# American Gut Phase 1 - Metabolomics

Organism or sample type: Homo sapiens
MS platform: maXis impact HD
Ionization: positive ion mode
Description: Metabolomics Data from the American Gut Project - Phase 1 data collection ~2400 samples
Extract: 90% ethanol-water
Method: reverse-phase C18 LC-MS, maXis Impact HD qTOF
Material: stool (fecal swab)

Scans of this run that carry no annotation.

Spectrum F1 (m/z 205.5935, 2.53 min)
strong (>30%): 161.065 183.079
medium (5-30%): 100.992 126.043 139.053 145.019 148.055 161.014 163.030 181.039 183.186 185.078 189.043
weak (<5%): 124.021 129.050 140.050 143.002 167.958

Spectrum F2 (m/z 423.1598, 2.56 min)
strong (>30%): 421.169 423.161
medium (5-30%): 363.160

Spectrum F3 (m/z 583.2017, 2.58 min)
strong (>30%): 583.196
medium (5-30%): 159.121 175.109 185.051 203.165 233.009 239.096 287.077 344.163 378.767 400.167 401.187 463.254 480.554 483.266 545.323 558.012 567.273

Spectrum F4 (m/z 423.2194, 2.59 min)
strong (>30%): 421.168 423.222
medium (5-30%): 136.839 281.991 360.262 363.160 391.238
weak (<5%): 145.075 312.141 364.154 378.067

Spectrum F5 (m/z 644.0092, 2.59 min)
strong (>30%): 641.245 644.012
medium (5-30%): 119.070 195.994 221.076 223.074 233.067 430.191 519.998 539.283 582.018 596.252 602.023 604.041 622.035 641.007 641.508 642.242

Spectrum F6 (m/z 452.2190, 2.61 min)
strong (>30%): 452.216
medium (5-30%): 227.113 268.835 305.157 349.183 393.394 407.194 429.133
weak (<5%): 133.091 207.054 208.099 287.156 304.093 332.207 363.156 449.417 449.978 450.093

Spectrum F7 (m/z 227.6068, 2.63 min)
strong (>30%): 161.063 163.029 183.080 205.092 207.054
medium (5-30%): 126.042 139.052 143.003 145.018 148.056 174.076 181.040 189.045 206.094 225.064
weak (<5%): 154.061 160.059 208.065

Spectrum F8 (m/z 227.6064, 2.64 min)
strong (>30%): 161.066 183.079 205.093 207.057
medium (5-30%): 100.990 126.043 139.052 145.018 148.057 163.027 174.074 181.040 181.953 189.046 196.086 225.065
weak (<5%): 137.013 152.062

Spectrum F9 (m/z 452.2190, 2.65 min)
strong (>30%): 393.210 452.218
medium (5-30%): 394.215

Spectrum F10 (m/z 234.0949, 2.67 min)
strong (>30%): 234.095
medium (5-30%): 133.029 140.053 146.041 147.035 148.056 161.060 172.041 174.074 175.963 182.063 183.080 196.094 203.131 205.052 205.089 212.081
weak (<5%): 139.053

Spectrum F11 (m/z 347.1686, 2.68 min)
strong (>30%): 347.167
medium (5-30%): 114.064 345.118 345.153
weak (<5%): 127.020 187.145 211.097 221.120 225.100 231.156 243.110 252.996 263.029 270.128 276.049 279.095 299.141 318.683

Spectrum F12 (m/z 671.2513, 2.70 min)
strong (>30%): 671.250
medium (5-30%): 88.100 227.134 370.962 384.020 397.128 400.170 421.456 511.496 551.298 552.306 567.971 571.345 581.126 607.550 641.016 668.287 669.250

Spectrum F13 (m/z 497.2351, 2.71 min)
strong (>30%): 495.242 497.237

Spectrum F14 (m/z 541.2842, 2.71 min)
strong (>30%): 497.226 541.285
medium (5-30%): 120.040 170.999 189.045 207.058 233.071 251.081 365.150 453.200 481.262 483.268 498.227 521.977 522.216 523.263 524.275 539.265

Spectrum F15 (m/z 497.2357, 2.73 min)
strong (>30%): 495.243 497.236

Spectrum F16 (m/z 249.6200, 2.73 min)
strong (>30%): 163.028 183.078 205.092 207.055 227.105 233.072
medium (5-30%): 89.060 139.052 145.018 148.059 161.065 174.073 181.041 189.044 196.090 225.066 228.105

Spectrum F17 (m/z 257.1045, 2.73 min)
strong (>30%): 257.104
medium (5-30%): 147.039 160.049 160.991 182.062 204.068 205.019 234.088 235.091 240.199 246.948 249.045 251.047
weak (<5%): 117.077 132.954 138.035 139.040 148.041

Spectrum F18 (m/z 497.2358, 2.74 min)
strong (>30%): 495.241 497.237
medium (5-30%): 437.235

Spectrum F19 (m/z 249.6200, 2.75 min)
strong (>30%): 205.091 207.054 227.106
medium (5-30%): 145.018 161.067 163.030 181.039 183.079 189.045 196.088 225.063 233.071
weak (<5%): 89.061 139.050 174.074

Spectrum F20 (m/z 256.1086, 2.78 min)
strong (>30%): 256.108
medium (5-30%): 117.044 126.046 131.947 139.054 152.060 161.068 174.074 181.064 182.058 183.077 195.055 204.108 205.090 212.992 225.085 244.093 248.109

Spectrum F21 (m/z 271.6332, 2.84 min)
strong (>30%): 183.078 207.056 227.106 233.070 249.119 251.081
medium (5-30%): 139.049 145.018 161.065 163.028 174.074 181.038 189.043 196.085 205.089 218.104 225.064 240.110

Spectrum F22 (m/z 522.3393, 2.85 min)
strong (>30%): 89.060 133.086 503.307 520.334
medium (5-30%): 177.113 221.140 504.310
weak (<5%): 87.045 505.314 522.339

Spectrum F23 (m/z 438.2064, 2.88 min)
strong (>30%): 427.211 438.207
medium (5-30%): 90.061 105.068 126.102 220.088 239.164 252.129 305.158 323.009 331.179 357.149 373.239 418.155 419.146 427.704 428.724 435.223

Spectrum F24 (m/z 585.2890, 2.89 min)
strong (>30%): 585.289
medium (5-30%): 583.294
weak (<5%): 539.269

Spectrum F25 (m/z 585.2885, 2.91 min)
strong (>30%): 583.293 585.288

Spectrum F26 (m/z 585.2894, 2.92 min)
strong (>30%): 583.293 585.290
medium (5-30%): 525.289

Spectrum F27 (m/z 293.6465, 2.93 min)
strong (>30%): 233.073 251.081 271.132 277.094
medium (5-30%): 145.016 161.066 163.028 174.078 181.041 183.078 189.044 196.086 207.055 218.100 227.105 240.113 249.118 272.128

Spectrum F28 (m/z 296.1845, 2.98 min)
strong (>30%): 89.060 102.069 133.087 177.113
medium (5-30%): 80.054 111.071 124.080 146.095 155.100 164.105 221.137
weak (<5%): 134.089 168.107 178.117

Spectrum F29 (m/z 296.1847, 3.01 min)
strong (>30%): 89.060 133.087
medium (5-30%): 80.054 90.062 102.069 124.081 155.099 177.117 252.163
weak (<5%): 134.093 195.123

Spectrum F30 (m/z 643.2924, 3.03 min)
strong (>30%): 641.300 643.297
medium (5-30%): 285.188 305.161 311.960 350.195 472.270 518.002 525.274 582.031 583.291 602.010 641.003
weak (<5%): 193.094 220.036 381.138 526.322 602.049

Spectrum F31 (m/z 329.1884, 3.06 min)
strong (>30%): 89.060 133.086 144.077 166.090
medium (5-30%): 122.062 175.096 177.112 188.103 210.113 221.137 329.186
weak (<5%): 90.063 134.089 135.101 222.140 232.125 283.175

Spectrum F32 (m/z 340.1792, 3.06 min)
strong (>30%): 340.180
weak (<5%): 89.060 133.083 144.078 166.089 188.102 251.080 316.172 329.688 334.711 337.676 338.174 338.669

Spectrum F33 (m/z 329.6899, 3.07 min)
strong (>30%): 89.059 133.087 144.078 166.090 177.115
medium (5-30%): 175.097 188.106 210.113 221.140 232.134 265.167 283.170
weak (<5%): 173.077

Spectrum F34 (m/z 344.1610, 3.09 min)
strong (>30%): 344.161
medium (5-30%): 103.076 118.065 147.037 155.098 158.929 183.078 193.091 203.075 204.075 211.134 225.087 235.082 273.181 283.044 285.170 297.871 313.090

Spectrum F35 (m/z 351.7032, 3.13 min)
strong (>30%): 89.060 133.086 144.078 166.091 188.104
medium (5-30%): 175.094 177.112 210.119 221.140 232.130 254.144 283.169 351.707
weak (<5%): 178.119 239.147

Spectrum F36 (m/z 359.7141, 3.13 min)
strong (>30%): 89.060 133.086 144.079 166.092 177.112 188.105 337.174 351.203
medium (5-30%): 205.093 207.057 210.119 218.101 232.133 233.073 251.081 254.144 277.098 351.708

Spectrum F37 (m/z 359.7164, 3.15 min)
strong (>30%): 89.059 133.087 144.078 166.090
medium (5-30%): 87.045 151.066 173.084 177.108 188.109 189.047 210.118 218.102 232.128 240.115 251.081 277.094 337.172 351.202

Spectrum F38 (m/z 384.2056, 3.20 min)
strong (>30%): 384.206
medium (5-30%): 89.060 381.698
weak (<5%): 91.069 133.087 144.084 166.094 168.108 177.113 178.116 188.103 210.116 221.140 251.083 294.153 373.212 373.708 382.200

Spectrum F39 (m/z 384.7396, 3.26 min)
strong (>30%): 89.060 133.088
medium (5-30%): 80.054 102.069 111.071 115.077 146.094 155.102 177.113 186.126 199.131 221.136 265.171
weak (<5%): 87.044 115.893 130.087 168.110

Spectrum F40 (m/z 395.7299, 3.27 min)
strong (>30%): 89.060 133.087 166.095 177.109 188.102
medium (5-30%): 90.063 134.089 144.074 146.097 173.088 175.093 210.116 221.136 231.117 239.112 247.933 373.027 393.214

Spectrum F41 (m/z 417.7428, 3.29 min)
strong (>30%): 89.060 133.087 144.078 166.091 177.113 188.104
medium (5-30%): 80.055 87.043 90.063 134.089 175.098 210.119 217.108 221.137 232.129 254.146 283.170
weak (<5%): 102.070

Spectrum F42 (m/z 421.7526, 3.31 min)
strong (>30%): 89.060 133.087 177.111
medium (5-30%): 103.042 107.074 131.074 134.091 147.064 168.103 173.079 195.095 221.143 235.117 249.162 295.163 406.247 419.234 420.209

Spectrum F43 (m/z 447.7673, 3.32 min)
strong (>30%): 89.060 133.086 166.091 177.113 188.104 232.130 254.142 439.255 439.756
medium (5-30%): 134.087 144.075 210.117 221.142 239.153 243.158 276.157 425.229 428.262

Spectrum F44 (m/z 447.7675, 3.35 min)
strong (>30%): 89.059 133.088 166.091 177.112 188.106 195.094 210.115 221.135 239.119 439.256
medium (5-30%): 103.040 144.078 173.080 217.107 232.134 425.203 439.757 440.764

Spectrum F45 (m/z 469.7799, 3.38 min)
strong (>30%): 89.060 133.087 144.078 166.092 188.106 461.265
medium (5-30%): 175.097 177.112 210.120 232.129 254.141 276.157 298.173 417.246 450.280 450.774 458.788 461.774

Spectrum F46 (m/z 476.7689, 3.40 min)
strong (>30%): 89.061 103.040 133.087 195.095 221.139 235.118 468.256
medium (5-30%): 144.084 147.070 177.111 232.133 243.161 282.156 306.164 336.087 385.019 405.174 450.257

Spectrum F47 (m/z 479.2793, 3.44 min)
strong (>30%): 89.059 103.037 133.087 177.111 221.137 243.152
medium (5-30%): 124.079 131.070 134.092 153.084 155.100 166.087 175.098 199.127 228.129 265.160 472.291 476.768

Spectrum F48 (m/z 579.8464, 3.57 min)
strong (>30%): 89.059 133.087 177.113 569.352 571.333 571.835 572.336 579.844
medium (5-30%): 144.078 166.088 188.105 210.115 232.131 276.155 298.166 568.853 569.857 577.370

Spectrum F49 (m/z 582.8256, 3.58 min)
strong (>30%): 89.060 582.825
medium (5-30%): 133.087 144.078 166.091 177.115 188.103 210.118 232.125 237.077 571.332 571.829 572.337 579.326 579.842 580.344 580.851 581.320

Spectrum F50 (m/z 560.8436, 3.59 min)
strong (>30%): 89.059 133.085 155.099 177.114 199.126 221.140
medium (5-30%): 87.042 109.060 134.091 175.100 219.125 243.148 263.140 353.214 538.791 549.345 558.824 559.312

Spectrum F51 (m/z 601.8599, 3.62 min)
strong (>30%): 89.059 133.085 177.113 601.859
medium (5-30%): 111.075 124.080 131.069 134.090 155.100 188.101 199.125 210.116 221.143 243.150 265.165 298.165 591.373 593.350

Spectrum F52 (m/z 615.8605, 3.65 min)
strong (>30%): 89.059 133.085 177.114
medium (5-30%): 117.092 144.078 166.088 210.116 232.131 243.154 245.942 247.939 254.144 276.156 287.946 540.014 612.332 613.347 614.347

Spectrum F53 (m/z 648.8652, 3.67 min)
strong (>30%): 133.087 645.886 646.390 648.867
medium (5-30%): 89.058 144.078 166.089 177.116 188.102 210.119 232.133 254.149 637.370 637.871 638.874 645.356 646.888
weak (<5%): 630.647

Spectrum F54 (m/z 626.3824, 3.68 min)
strong (>30%): 623.032
medium (5-30%): 89.059 133.085 177.111 221.137 245.938 541.008 624.033

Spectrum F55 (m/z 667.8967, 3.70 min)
strong (>30%): 89.059 667.896
medium (5-30%): 133.087 144.074 166.094 177.113 221.140 222.142 261.129 276.154 320.188 656.900 657.384 659.381 659.895 665.421 665.921 666.339

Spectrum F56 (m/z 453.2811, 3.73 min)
strong (>30%): 89.059 133.085 177.111
medium (5-30%): 80.054 102.070 107.074 115.078 124.082 134.091 144.077 155.098 166.093 188.109 210.115 215.129 221.142 222.150 435.260

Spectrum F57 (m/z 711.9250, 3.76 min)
strong (>30%): 89.058 133.086 134.089 177.113 265.168 711.928
medium (5-30%): 87.046 118.094 124.082 166.087 221.141 311.180 502.858 529.331 573.984 703.409 703.924 709.958

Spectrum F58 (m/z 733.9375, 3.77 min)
strong (>30%): 89.059 133.085 731.462 733.939
medium (5-30%): 85.032 134.091 188.103 201.115 287.143 353.216 364.218 430.753 493.988 653.254 722.953 723.449 725.440 731.959

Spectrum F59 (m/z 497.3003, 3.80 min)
strong (>30%): 215.128
medium (5-30%): 89.060 102.069 124.081 133.084 155.099 166.090 177.112 199.128 216.133 221.135 259.153 303.183 479.283
weak (<5%): 80.054 178.116 188.105 197.120

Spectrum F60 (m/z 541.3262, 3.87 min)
strong (>30%): 133.087 215.129 523.311
medium (5-30%): 89.060 146.095 155.097 166.094 168.109 177.116 199.129 216.132 221.139 259.154 283.173 303.178 391.232 524.311 541.330
